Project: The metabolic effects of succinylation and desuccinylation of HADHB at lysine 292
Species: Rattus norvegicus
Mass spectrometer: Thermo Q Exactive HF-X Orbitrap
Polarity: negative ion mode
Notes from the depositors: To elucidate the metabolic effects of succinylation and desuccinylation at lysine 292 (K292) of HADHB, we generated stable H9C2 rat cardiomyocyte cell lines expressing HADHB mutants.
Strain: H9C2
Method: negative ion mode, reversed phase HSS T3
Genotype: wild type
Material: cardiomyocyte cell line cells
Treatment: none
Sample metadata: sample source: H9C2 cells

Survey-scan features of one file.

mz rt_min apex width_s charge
481.9761 1.15 1.9e6 11 -
628.0549 1.15 1.9e6 36 -
547.9576 1.15 1.8e6 5 -
166.9742 1.15 1.7e6 4 -
166.0501 1.15 1.6e6 7 -
505.9913 1.16 5.4e6 11 -
545.9797 1.16 4.9e6 5 -
115.0025 1.16 4.8e6 10 -
135.0433 1.16 4.5e6 4 -
448.0067 1.16 4.2e6 12 -
164.0112 1.16 3.9e6 7 -
147.0290 1.16 3.8e6 5 -
260.0218 1.16 3.2e6 2 -
167.0199 1.16 3.1e6 3 -
208.0275 1.16 2.7e6 4 -
160.0603 1.16 2.6e6 7 -
333.0940 1.16 1.9e6 5 -
206.0198 1.17 6.4e6 5 -
383.1140 1.17 3.1e6 3 -
135.0297 1.17 3.0e6 7 -
300.0242 1.17 2.7e6 6 -
292.9223 1.17 2.0e6 10 -
247.9940 1.17 1.7e6 3 -
240.0210 1.17 1.4e6 3 -
238.0250 1.19 5.2e6 4 -
337.0426 1.19 3.6e6 4 -
185.9928 1.19 2.5e6 7 -
118.0286 1.19 2.5e6 5 -
454.8011 1.19 1.6e6 10 -
228.0022 1.20 4.1e6 5 -
235.1070 1.20 3.7e6 4 -
288.0043 1.20 2.8e6 5 -
321.1223 1.20 1.9e6 5 -
345.9636 1.20 1.5e6 5 -
272.8417 1.21 5.0e6 15 -
390.8026 1.21 3.2e6 15 -
166.0630 1.21 2.7e6 7 -
268.8006 1.21 2.4e6 6 -
173.1072 1.21 2.0e6 4 -
396.8423 1.21 1.8e6 8 -
131.0834 1.21 1.8e6 6 -
197.0856 1.21 1.8e6 4 -
250.8602 1.21 1.4e6 4 -
208.8441 1.21 1.4e6 11 -
414.7827 1.21 1.2e6 16 -
138.1276 1.21 1.1e6 6 -
448.7613 1.21 1.1e6 11 -
195.0887 1.22 5.0e6 5 -
136.1237 1.22 3.9e6 5 -
452.8031 1.22 2.5e6 10 -
328.8034 1.22 2.5e6 14 -
290.2071 1.22 2.3e6 4 -
242.1003 1.22 2.3e6 4 -
483.9804 1.22 1.9e6 14 -
257.0893 1.22 1.8e6 5 -
450.7583 1.22 1.8e6 6 -
274.8387 1.22 1.6e6 4 -
201.0374 1.22 1.5e6 5 -
332.7981 1.22 1.4e6 4 -
388.7596 1.22 1.3e6 13 -
190.0711 1.22 1.2e6 4 -
510.7618 1.22 1.2e6 6 -
154.8797 1.22 1.2e6 7 -
181.9652 1.22 9.1e5 10 -
267.0735 1.24 3.1e6 4 -
190.0418 1.24 3.0e6 12 -
96.9624 1.24 2.6e6 18 -
283.1631 1.24 2.3e6 4 -
265.0400 1.24 1.9e6 8 -
208.9819 1.24 1.7e6 8 -
266.8037 1.24 1.6e6 5 -
270.7971 1.24 1.5e6 7 -
294.8246 1.24 1.3e6 4 -
410.7420 1.24 1.1e6 9 -
96.9857 1.24 1.0e6 5 -
394.7976 1.24 1.0e6 11 -
566.0465 1.24 8.9e5 9 -
263.0430 1.25 6.8e6 5 -
282.0833 1.25 4.7e6 9 -
318.0612 1.25 2.6e6 9 -
104.0341 1.25 1.2e6 22 -
148.9788 1.25 1.1e6 8 -
404.9987 1.25 9.8e5 5 -
227.0666 1.25 7.1e5 7 -
146.9820 1.26 3.8e6 8 -
567.9597 1.26 1.8e6 12 -
96.9804 1.26 9.8e5 19 -
269.2483 1.27 1.1e6 10 -
240.4841 1.27 9.1e5 7 -
303.5351 1.27 5.4e5 7 -
305.0683 1.29 5.3e6 5 -
172.0200 1.29 2.3e6 5 -
236.8656 1.29 1.5e6 30 -
173.0080 1.29 1.1e6 9 -
197.8071 1.29 9.6e5 25 -
204.0036 1.30 7.9e5 11 -
558.9006 1.30 7.1e5 5 -
238.0245 1.31 2.5e6 3 -
401.0149 1.31 9.4e5 6 -
88.0110 1.31 5.1e5 6 -
254.9018 1.31 5.0e5 5 -
360.0697 1.32 5.7e6 10 -
161.0442 1.32 4.5e6 19 -
246.0163 1.32 4.4e6 6 -
281.0358 1.32 3.5e6 3 -
83.0239 1.32 3.2e6 13 -
130.0909 1.32 2.1e6 4 -
362.1022 1.32 8.3e5 9 -
452.7564 1.32 6.0e5 4 -
218.1029 1.34 6.0e6 16 -
212.0891 1.34 4.7e6 13 -
250.0464 1.34 4.5e6 13 -
174.0221 1.34 1.6e6 8 -
308.0043 1.34 1.2e6 12 -
386.7613 1.34 8.5e5 17 -
439.0226 1.34 8.2e5 5 -
118.0216 1.34 7.7e5 10 -
216.8804 1.34 6.6e5 21 -
243.1344 1.34 5.3e5 4 -
231.9807 1.35 8.6e5 8 -
253.0928 1.35 8.1e5 7 -
162.1078 1.35 8.0e5 7 -
158.8455 1.35 7.1e5 11 -
147.0484 1.35 6.6e5 7 -
748.0096 1.35 6.3e5 7 -
247.0388 1.35 5.8e5 5 -
271.9994 1.35 5.5e5 4 -
156.0656 1.35 5.4e5 13 -
157.0126 1.35 5.0e5 10 -
224.1076 1.36 5.4e6 5 1
305.0524 1.36 5.3e6 5 1
137.0344 1.36 3.1e6 5 -
148.0616 1.36 1.1e6 4 -
96.9864 1.36 9.8e5 13 -
282.0676 1.36 6.5e5 4 -
94.0287 1.36 6.4e5 8 -
283.9634 1.36 6.0e5 4 -
591.2323 1.36 5.7e5 5 -
219.0761 1.37 3.7e6 7 -
219.1335 1.37 2.3e6 10 -
144.0654 1.37 1.4e6 21 -
157.0764 1.37 1.0e6 7 -
187.1074 1.37 6.6e5 4 -
132.8664 1.37 6.3e5 10 -
227.0076 1.37 5.8e5 3 -
387.0267 1.38 1.0e6 20 -
277.0344 1.38 1.0e6 7 -
185.0810 1.38 6.8e5 9 -
367.0534 1.38 6.3e5 3 -
139.0391 1.38 5.3e5 5 -
103.0389 1.40 5.3e6 16 -
129.0184 1.40 3.3e6 10 -
192.0327 1.40 1.1e6 17 -
85.0283 1.40 1.1e6 24 -
457.1578 1.40 6.7e5 7 -
99.0438 1.40 5.5e5 20 -
159.0291 1.41 3.6e6 9 -
283.0677 1.41 3.0e6 7 -
145.0860 1.41 6.1e5 5 -
534.7413 1.41 6.0e5 5 -
267.1086 1.41 5.4e5 6 -
195.8101 1.42 1.0e6 21 -
654.2697 1.42 6.9e5 5 -
110.8978 1.42 6.5e5 25 -
234.8685 1.43 1.9e6 31 -
292.8273 1.43 9.8e5 26 -
558.9006 1.43 8.1e5 4 -
134.0519 1.43 6.1e5 3 -
261.0550 1.43 5.2e5 5 -
364.9593 1.45 8.4e5 12 -
316.8715 1.45 7.6e5 12 -
209.0596 1.45 7.6e5 12 -
174.9299 1.45 6.6e5 7 -
340.9144 1.45 5.7e5 13 -
147.0654 1.46 8.8e5 19 -
212.8385 1.46 7.7e5 11 -
266.0041 1.46 6.7e5 5 -
310.8638 1.46 6.5e5 15 -
403.1086 1.46 6.3e5 7 -
336.8389 1.46 6.0e5 4 -
261.0078 1.47 1.5e6 10 -
282.9577 1.47 1.5e6 19 -
463.1117 1.47 1.5e6 8 -
298.9303 1.47 1.3e6 22 -
197.0424 1.47 1.2e6 11 -
301.0261 1.47 1.2e6 9 -
423.0921 1.47 1.1e6 10 -
157.0606 1.47 1.0e6 12 -
296.8688 1.47 8.5e5 11 -
263.0043 1.47 8.2e5 4 -
285.0526 1.47 8.2e5 4 -
544.9338 1.47 7.6e5 18 -
318.8732 1.47 7.4e5 8 -
199.0965 1.47 5.7e5 7 -
141.0289 1.47 5.1e5 5 -
169.0608 1.48 2.6e6 9 -
376.1179 1.48 1.8e6 9 -
87.0440 1.48 1.3e6 16 -
160.0428 1.48 1.2e6 11 -
242.0794 1.48 1.1e6 27 -
